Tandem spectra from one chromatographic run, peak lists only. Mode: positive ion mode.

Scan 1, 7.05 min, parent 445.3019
95.077(4)
107.085(4)
109.101(3)
133.097(6)
145.104(5)
147.117(7)
169.084(6)
177.096(4)
233.154(5)
275.278(6)
341.239(5)
367.336(3)
383.349(5)
385.346(7)
393.355(12)
403.325(5)
411.367(7)
424.323(4)
442.285(10)
442.784(5)
443.331(22)
445.297(100)

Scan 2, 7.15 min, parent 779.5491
95.083(12)
107.084(7)
121.104(10)
123.094(5)
203.194(12)
222.150(8)
241.140(11)
247.242(7)
265.260(22)
283.142(6)
338.143(6)
339.290(97)
340.293(58)
341.300(19)
467.379(8)
603.534(12)
604.532(7)
605.545(13)
606.533(8)
647.464(33)
648.474(8)
779.557(100)

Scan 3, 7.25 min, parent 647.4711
163.067(4)
177.092(4)
179.055(3)
185.118(4)
200.000(3)
239.136(4)
282.277(4)
294.149(3)
295.114(22)
299.089(4)
335.253(10)
337.248(4)
356.319(4)
449.280(3)
458.328(4)
465.307(5)
589.314(4)
627.433(9)
628.435(8)
644.402(7)
645.430(7)
647.469(100)

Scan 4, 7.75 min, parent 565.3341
163.084(14)
165.113(12)
166.096(19)
177.084(25)
191.122(12)
199.130(13)
208.108(12)
253.133(13)
282.279(19)
293.141(100)
295.154(18)
310.305(16)
419.294(14)
447.291(20)
491.353(22)
561.385(15)
562.444(21)
563.362(48)

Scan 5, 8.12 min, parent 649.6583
97.101(7)
207.102(10)
254.156(5)
283.151(5)
304.283(4)
311.159(4)
312.329(100)
313.330(37)
321.304(9)
322.384(4)
338.344(10)
416.747(6)
505.300(4)
647.479(11)

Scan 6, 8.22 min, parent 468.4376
105.067(7)
123.100(4)
147.121(8)
214.218(16)
242.285(7)
250.247(17)
251.272(5)
262.262(6)
263.245(5)
268.273(6)
270.316(5)
280.263(76)
281.270(24)
298.276(50)
299.277(20)
425.332(6)
429.304(4)
432.424(7)
450.422(7)
465.377(7)
466.352(6)
466.532(100)

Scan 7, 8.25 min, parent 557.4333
136.075(1)
151.073(5)
154.089(1)
156.084(1)
163.076(3)
165.088(17)
166.090(2)
172.170(1)
177.085(2)
195.098(7)
199.140(1)
207.090(2)
239.121(1)
241.164(1)
255.226(2)
284.278(1)
298.266(1)
317.169(1)
429.234(1)
449.406(1)
555.413(8)
557.434(100)

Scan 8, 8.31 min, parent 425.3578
95.089(10)
109.103(10)
121.099(10)
123.115(20)
145.104(12)
147.115(16)
149.144(9)
161.108(9)
177.087(14)
189.151(9)
213.159(10)
215.129(10)
226.227(11)
253.201(8)
271.205(13)
331.303(10)
383.358(8)
393.350(17)
411.370(40)
422.375(10)
423.336(21)
425.354(100)

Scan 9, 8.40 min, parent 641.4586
163.072(18)
171.017(12)
177.089(100)
178.093(11)
207.102(63)
233.089(10)
239.127(14)
253.146(19)
283.153(24)
345.220(14)
428.309(9)
439.312(25)
440.323(15)
457.322(10)
471.340(11)
472.346(10)
501.353(25)
533.378(41)
534.383(17)
609.422(17)
610.435(12)
639.463(52)

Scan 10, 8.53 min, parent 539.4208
98.978(6)
101.073(9)
102.070(4)
102.128(5)
109.079(2)
163.072(2)
239.106(3)
284.298(2)
299.287(3)
311.295(2)
401.318(2)
433.350(2)
457.337(3)
478.358(2)
495.273(2)
501.350(5)
502.372(2)
536.562(12)
536.828(2)
537.247(2)
537.559(4)
539.420(100)

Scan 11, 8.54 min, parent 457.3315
120.964(16)
233.087(45)
234.090(3)
251.097(4)
282.269(5)
300.282(7)
345.208(100)
346.211(18)
347.217(3)
363.218(11)
364.218(3)
457.332(42)

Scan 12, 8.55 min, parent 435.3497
98.982(100)
100.974(9)
116.994(7)
432.265(5)
433.209(6)
433.355(15)

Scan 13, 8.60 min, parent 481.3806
282.266(3)
464.424(2)
478.493(2)
479.334(2)
479.461(3)
481.382(100)

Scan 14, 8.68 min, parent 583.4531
95.086(4)
107.091(8)
150.053(5)
163.071(42)
177.091(10)
179.105(6)
207.092(12)
209.114(13)
239.132(7)
255.231(5)
264.281(16)
282.274(11)
300.288(9)
318.305(6)
324.290(5)
391.255(6)
413.334(5)
447.387(7)
580.519(11)
581.279(7)
581.448(16)
583.454(100)

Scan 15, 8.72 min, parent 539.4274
254.289(4)
256.265(21)
257.273(3)
262.251(3)
266.286(15)
267.289(2)
281.274(2)
282.280(2)
284.296(25)
285.302(5)
302.309(3)
368.326(1)
504.515(4)
505.534(2)
522.524(33)
523.527(9)
524.525(2)
536.574(8)
537.298(1)
537.402(2)
537.587(6)
539.428(100)

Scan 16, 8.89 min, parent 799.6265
133.098(1)
135.123(1)
155.077(1)
177.089(1)
262.256(4)
263.251(1)
283.260(8)
284.266(4)
285.269(1)
339.300(1)
340.285(1)
459.238(1)
531.231(1)
532.660(1)
543.398(1)
545.263(1)
750.518(1)
779.636(1)
795.636(2)
796.620(2)
797.612(3)
799.625(100)

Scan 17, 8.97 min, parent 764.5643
101.068(2)
283.264(13)
284.272(2)
348.287(2)
367.248(1)
449.277(1)
457.359(2)
482.311(2)
483.321(2)
505.252(2)
506.223(1)
511.308(1)
589.492(2)
602.503(1)
630.549(2)
760.855(2)
761.253(1)
761.517(4)
761.677(2)
762.482(2)
762.625(2)
764.564(100)

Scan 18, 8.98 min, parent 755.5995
283.261(2)
284.266(2)
285.278(1)
598.290(1)
680.971(1)
689.182(1)
751.382(1)
751.510(1)
751.826(1)
752.594(1)
753.602(2)
755.600(100)

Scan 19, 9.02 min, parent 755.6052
133.094(3)
163.073(3)
177.084(5)
283.267(6)
284.261(4)
311.263(2)
409.273(2)
426.918(2)
427.296(2)
481.331(2)
593.552(3)
687.241(2)
706.510(2)
718.003(2)
718.977(3)
726.207(2)
750.487(2)
751.594(4)
752.599(8)
753.582(10)
754.008(4)
755.602(100)

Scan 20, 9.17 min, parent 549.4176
109.101(19)
156.163(11)
163.072(16)
197.137(11)
277.193(8)
296.328(22)
299.292(9)
349.232(13)
355.287(100)
356.288(15)
357.325(10)
377.262(60)
378.278(11)
379.270(8)
383.319(42)
384.317(13)
385.337(9)
405.296(18)
406.308(11)
545.414(8)
546.418(14)
547.495(21)

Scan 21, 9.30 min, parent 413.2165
95.086(4)
106.068(3)
107.057(6)
109.102(6)
147.118(3)
149.132(6)
157.097(7)
171.120(4)
199.152(3)
251.131(4)
275.292(4)
351.155(5)
369.180(3)
381.201(5)
383.189(4)
393.352(4)
411.366(100)
413.214(36)

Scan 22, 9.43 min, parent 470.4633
107.087(5)
121.106(11)
135.125(12)
214.224(14)
238.265(8)
252.287(10)
253.277(11)
254.293(7)
264.275(19)
270.290(19)
271.288(10)
281.275(5)
282.286(100)
283.287(17)
300.293(90)
301.303(21)
406.480(5)
467.558(6)
468.430(9)
470.462(34)

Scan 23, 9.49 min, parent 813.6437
248.230(2)
261.224(1)
267.088(1)
283.268(3)
284.270(3)
341.274(2)
555.379(1)
559.528(1)
662.787(1)
769.558(1)
769.883(4)
770.202(2)
771.746(1)
772.817(1)
779.507(1)
783.498(1)
789.867(2)
809.634(1)
810.611(15)
811.627(11)
812.041(2)
813.648(100)

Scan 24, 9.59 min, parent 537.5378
281.300(13)
282.284(100)
283.286(17)
299.308(14)

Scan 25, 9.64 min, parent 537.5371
281.300(15)
282.284(100)
283.286(18)
299.307(12)

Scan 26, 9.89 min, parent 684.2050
167.058(24)
221.096(10)
225.047(29)
227.032(12)
239.096(24)
240.095(12)
267.001(13)
281.049(14)
285.011(28)
299.064(29)
341.014(34)
342.013(10)
343.008(11)
355.072(36)
356.072(16)
359.030(100)
360.031(25)
361.033(17)
400.992(10)
418.994(14)
419.995(10)
429.089(11)

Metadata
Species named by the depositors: Actinomyces
Acquired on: micrOTOF-Q II
Study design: Marine actinomycete strains were grown alone and in co-culture, with lomovitacin-C and lymphostin standards and media controls, to study antibiotic production by microbial interactions. Runs were acquired on a micrOTOF-Q II.
Treatment: monoculture
Project: Marine Actinos including LomC and Lym standards
